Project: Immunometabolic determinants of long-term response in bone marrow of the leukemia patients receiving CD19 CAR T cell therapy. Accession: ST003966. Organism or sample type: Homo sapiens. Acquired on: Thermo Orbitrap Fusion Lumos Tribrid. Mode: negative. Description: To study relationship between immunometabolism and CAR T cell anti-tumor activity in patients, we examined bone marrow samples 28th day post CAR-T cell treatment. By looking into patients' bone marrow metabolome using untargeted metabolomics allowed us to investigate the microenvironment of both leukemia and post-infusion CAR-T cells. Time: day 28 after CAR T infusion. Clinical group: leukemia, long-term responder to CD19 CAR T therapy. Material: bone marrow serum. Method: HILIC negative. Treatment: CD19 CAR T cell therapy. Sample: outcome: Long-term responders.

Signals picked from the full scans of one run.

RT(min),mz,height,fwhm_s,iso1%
6.52,402.0731,7.1e4,4,-
6.52,108.7638,6.8e4,3,-
6.53,403.0683,8.8e5,3,14
6.53,354.0879,3.6e5,5,-
6.53,533.9703,2.6e5,5,31
6.53,603.0048,1.1e5,5,-
6.53,269.0877,8.6e4,6,-
6.53,114.0196,8.0e4,9,-
6.54,257.9837,4.4e5,8,9
6.54,159.9393,2.7e5,12,-
6.54,72.9931,9.9e4,45,-
6.54,156.9447,9.2e4,13,-
6.54,123.9974,7.4e4,2,-
6.54,147.0299,7.3e4,9,-
6.55,472.0008,5.5e5,8,15
6.55,191.0198,4.3e5,12,-
6.55,195.0448,3.3e5,12,-
6.55,285.9999,2.8e5,22,-
6.55,171.9469,1.8e5,4,-
6.55,466.0346,1.4e5,2,-
6.55,432.9541,1.1e5,8,-
6.55,555.9514,9.7e4,3,-
6.55,153.8686,9.4e4,3,-
6.55,201.9575,9.3e4,6,-
6.55,227.9732,7.6e4,9,-
6.56,194.9058,1.3e6,4,-
6.56,135.8947,1.2e6,4,-
6.56,217.0298,6.6e5,4,-
6.56,132.9002,4.9e5,4,-
6.56,186.0772,4.3e5,4,13
6.56,137.8918,3.3e5,3,-
6.56,188.0929,2.4e5,4,-
6.56,290.9689,2.0e5,4,-
6.56,243.0180,2.0e5,4,-
6.56,195.9058,1.9e5,4,-
6.56,115.9207,1.8e5,4,-
6.56,242.0518,1.6e5,3,-
6.56,170.8332,1.6e5,3,-
6.56,178.2978,1.5e5,10,-
6.56,92.9280,1.2e5,2,-
6.56,142.9441,8.9e4,3,-
6.56,138.8900,8.8e4,3,-
6.56,94.9251,8.4e4,2,-
6.56,165.0193,8.3e4,10,-
6.56,172.8304,8.1e4,3,-
6.56,161.9137,8.0e4,3,-
6.56,196.9024,7.9e4,4,-
6.56,192.9114,6.8e4,2,-
6.57,256.0594,1.0e6,2,-
6.57,103.0035,5.8e5,2,-
6.57,201.0881,5.0e5,2,-
6.57,98.0247,3.9e5,11,-
6.57,493.1123,3.6e5,2,27
6.57,211.0975,3.5e5,3,13
6.57,258.0563,3.4e5,2,-
6.57,283.0787,3.1e5,2,-
6.57,355.0129,2.6e5,2,-
6.57,301.1058,2.2e5,2,-
6.57,199.0585,1.9e5,4,-
6.57,245.0433,1.8e5,2,-
6.57,156.0527,1.4e5,3,-
6.57,298.0700,1.3e5,3,-
6.57,183.0775,1.3e5,2,-
6.57,381.0766,1.0e5,4,-
6.57,99.0088,8.5e4,5,-
6.57,128.0353,7.5e4,6,-
6.58,555.0815,6.3e5,4,30
6.58,171.0663,6.2e5,3,-
6.58,245.1394,5.9e5,3,-
6.58,279.1237,5.4e5,4,17
6.58,187.0976,4.7e5,4,8
6.58,190.0510,3.4e5,5,-
6.58,243.1238,3.3e5,4,-
6.58,207.0774,3.1e5,4,13
6.58,197.0819,2.9e5,3,-
6.58,181.0143,2.6e5,3,-
6.58,151.0401,2.4e5,4,-
6.58,144.0455,2.1e5,7,-
6.58,107.0502,1.9e5,4,-
6.58,175.0248,1.7e5,4,-
6.58,127.0764,1.7e5,3,-
6.58,217.0483,1.3e5,2,-
6.58,189.0769,1.1e5,4,-
6.58,146.0611,8.9e4,5,-
6.58,145.0506,8.6e4,9,-
6.58,401.0914,8.2e4,2,-
6.58,285.1344,7.6e4,4,-
6.59,131.0349,9.4e5,3,6
6.59,131.0907,8.6e5,5,5
6.59,271.9630,5.9e5,3,-
6.59,202.9289,1.2e5,2,-
6.59,230.0129,1.0e5,3,-
6.59,159.0663,9.4e4,10,-
6.59,87.0452,8.0e4,3,-
6.60,105.0162,5.8e5,2,-
6.60,173.0819,4.3e5,3,-
6.60,129.0557,4.2e5,46,-
6.60,272.9690,2.1e5,3,24
6.60,297.2436,1.6e5,52,-
6.60,185.0819,1.4e5,4,-
